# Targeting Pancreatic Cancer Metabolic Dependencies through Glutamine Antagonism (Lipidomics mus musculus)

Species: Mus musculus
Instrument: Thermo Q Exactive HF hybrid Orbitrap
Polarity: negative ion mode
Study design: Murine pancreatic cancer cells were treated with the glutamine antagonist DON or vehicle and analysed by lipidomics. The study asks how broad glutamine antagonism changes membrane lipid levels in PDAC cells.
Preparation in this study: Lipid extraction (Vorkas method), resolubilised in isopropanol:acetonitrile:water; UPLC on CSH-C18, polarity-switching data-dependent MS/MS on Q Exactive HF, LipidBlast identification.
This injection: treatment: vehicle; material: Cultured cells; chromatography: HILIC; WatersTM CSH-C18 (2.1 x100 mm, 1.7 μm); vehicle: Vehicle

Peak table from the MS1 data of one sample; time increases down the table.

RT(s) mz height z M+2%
1110 395.243 8.8e3 - -
1110 665.647 8.7e3 - -
1110 511.473 7.1e3 - -
1110 1133.850 7.1e3 1 -
1110 1067.813 6.8e3 - -
1110 434.258 6.6e3 - -
1110 1101.878 6.6e3 - -
1111 417.322 4.2e4 - -
1111 936.730 3.3e4 - -
1111 993.694 3.0e4 - -
1111 651.606 1.6e4 - -
1111 535.368 1.5e4 - -
1111 459.327 1.5e4 - -
1111 972.898 9.8e3 - -
1111 466.328 9.5e3 - -
1111 398.112 8.7e3 - -
1111 411.271 7.3e3 - -
1111 691.662 7.1e3 - -
1112 919.712 1.9e4 1 -
1112 1019.818 1.5e4 1 -
1112 412.217 1.3e4 - -
1112 405.268 1.0e4 - -
1112 441.288 9.4e3 - -
1112 565.348 8.8e3 - -
1112 987.793 8.6e3 - -
1112 444.162 8.4e3 - -
1114 369.241 4.9e4 - -
1114 407.188 2.1e4 - -
1114 875.707 1.6e4 - -
1114 501.135 1.2e4 - -
1115 507.381 4.3e4 - -
1115 405.224 3.3e4 1 -
1115 367.150 2.0e4 - -
1115 501.243 1.9e4 - -
1115 1222.913 1.3e4 - -
1115 560.248 1.0e4 - -
1115 909.683 9.3e3 - -
1115 651.913 8.4e3 - -
1115 586.328 8.4e3 - -
1115 571.339 7.8e3 - -
